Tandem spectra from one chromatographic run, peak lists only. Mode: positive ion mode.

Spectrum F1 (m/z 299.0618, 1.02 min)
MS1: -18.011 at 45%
299.0612	215
285.0265	999
283.0490	551
268.9952	165
267.0172	178
91.0573	111
75.0437	96
73.0469	120
73.0207	77
64.9196	74

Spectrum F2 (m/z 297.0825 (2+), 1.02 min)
299.0609	999
283.0297	179
281.0501	108

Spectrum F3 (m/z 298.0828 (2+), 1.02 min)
300.0614	999
284.0302	179
282.0506	95

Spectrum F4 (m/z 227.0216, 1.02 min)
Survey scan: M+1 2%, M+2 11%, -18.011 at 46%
217.0059	901
192.9942	999
129.8815	910
90.0408	797
89.0591	845
85.9899	790
51.9203	852

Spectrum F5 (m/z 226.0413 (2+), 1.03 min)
230.6437	10
228.3100	9
228.0402	61
226.0445	999
221.9289	8
209.1847	10
194.1149	10
169.2249	9
167.0311	26
117.9873	15
114.0913	10
96.0805	11
82.9446	50
51.1758	7

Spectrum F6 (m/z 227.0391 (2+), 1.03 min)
209.0399	80
191.0292	45
161.0177	100
143.0073	200
135.0029	145
131.0074	186
119.0076	451
116.9921	226
104.9921	393
62.9817	999

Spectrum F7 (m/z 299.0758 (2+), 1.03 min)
301.0584	216
285.0273	41
135.0025	999
104.9918	55
98.9184	69

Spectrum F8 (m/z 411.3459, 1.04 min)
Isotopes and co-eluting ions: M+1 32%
246.9505	82
186.9949	388
164.9474	58
104.9921	999
96.9216	156
82.9447	456
80.9476	45

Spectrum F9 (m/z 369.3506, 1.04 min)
241.9070	46
227.0497	120
191.0403	310
189.9178	49
176.0659	68
171.9821	81
169.9856	999
135.0025	201
134.0187	128
112.8956	143
108.0789	41
80.9477	81
64.9772	53

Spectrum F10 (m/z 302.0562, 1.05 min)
198.9739	999
185.9595	51
168.9631	43
162.0497	258

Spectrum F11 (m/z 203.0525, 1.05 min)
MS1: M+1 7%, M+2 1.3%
203.0521	999

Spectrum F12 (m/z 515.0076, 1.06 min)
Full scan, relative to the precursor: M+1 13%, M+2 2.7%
268.9977	395
186.9950	999
104.9920	849

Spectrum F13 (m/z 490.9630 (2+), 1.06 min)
268.9977	225
244.9532	409
186.9950	784
162.9505	77
104.9920	999
80.9477	518

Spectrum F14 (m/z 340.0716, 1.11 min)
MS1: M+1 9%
176.0654	999

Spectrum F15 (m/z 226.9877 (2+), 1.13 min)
144.9844	75
119.0076	54
104.9920	69
62.9817	999

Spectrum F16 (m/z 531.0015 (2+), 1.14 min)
284.9715	439
268.9977	271
226.9872	504
202.9688	999
186.9951	595
144.9845	223
144.9270	87
128.9536	55
120.9659	716
104.9921	555
62.9817	311

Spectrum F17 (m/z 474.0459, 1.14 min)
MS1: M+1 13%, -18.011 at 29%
310.0393	402
251.9879	44
250.9662	219
228.0367	999
169.9855	224
168.9634	796
128.9532	63
86.0962	46

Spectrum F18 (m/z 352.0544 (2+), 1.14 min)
352.0539	878
335.0272	455
334.0428	178
307.0324	233
301.0395	318
223.0117	999
205.9851	303
189.0239	158
187.9983	239
186.9950	255
174.0137	128
120.0029	212
105.9954	317
104.9920	923

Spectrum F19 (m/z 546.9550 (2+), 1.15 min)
284.9717	294
242.9610	486
226.9872	266
218.9428	306
202.9688	529
186.9947	140
184.9770	109
144.9845	137
136.9399	999
128.9531	148
120.9659	453
104.9920	148
78.9555	636
62.9817	212

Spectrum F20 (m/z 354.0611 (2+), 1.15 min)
354.0601	938
337.0338	440
336.0504	198
309.0393	217
303.0463	369
277.0229	75
271.9644	73
229.0464	105
225.0190	999
214.0058	269
207.9923	329
191.0308	156
174.0130	102
122.0096	209

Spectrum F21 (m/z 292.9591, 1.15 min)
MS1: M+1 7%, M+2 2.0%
128.9532	999

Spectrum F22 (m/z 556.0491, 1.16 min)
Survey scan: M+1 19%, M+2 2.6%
310.0395	999
251.9892	72
250.9665	312
228.0367	979
169.9856	218
168.9635	525
144.9272	73
128.9532	148

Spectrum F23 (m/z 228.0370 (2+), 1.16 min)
228.0363	81
168.9634	999
124.9372	50
86.0962	96

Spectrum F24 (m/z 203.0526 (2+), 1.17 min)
203.0522	999
120.9660	55
62.9818	49

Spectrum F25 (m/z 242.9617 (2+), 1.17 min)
78.9555	999
62.9818	147

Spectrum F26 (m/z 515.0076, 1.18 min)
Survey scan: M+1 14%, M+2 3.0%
268.9977	417
186.9951	999
128.9532	56
104.9921	821

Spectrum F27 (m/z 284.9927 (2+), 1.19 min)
202.9688	53
144.9848	142
144.9271	68
120.9660	809
104.9921	267
62.9818	999

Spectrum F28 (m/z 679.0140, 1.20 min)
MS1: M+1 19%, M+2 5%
292.9604	67
268.9978	999
186.9951	931
128.9532	236
104.9921	432

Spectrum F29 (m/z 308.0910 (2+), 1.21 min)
245.0583	70
233.0586	224
215.0481	57
187.0534	43
179.0484	518
170.0264	68
162.0216	792
144.0112	196
142.0318	90
130.0496	225
116.0163	161
84.0442	276
76.0214	999
58.9951	51

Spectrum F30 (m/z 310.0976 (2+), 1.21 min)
233.0584	79
228.0366	478
181.0550	214
168.9633	999
164.0284	302
146.0176	70
130.0497	96
117.0195	61
86.0962	57
84.0442	109
76.0214	383

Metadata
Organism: Homo sapiens
Mass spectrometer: Thermo Q Exactive Orbitrap
Time: 24 hours
Method: reversed phase C18, positive mode
Material: lung cancer cells
Strain: A549
Treatment: 13C3 serine tracer
Genotype: wild type
Project: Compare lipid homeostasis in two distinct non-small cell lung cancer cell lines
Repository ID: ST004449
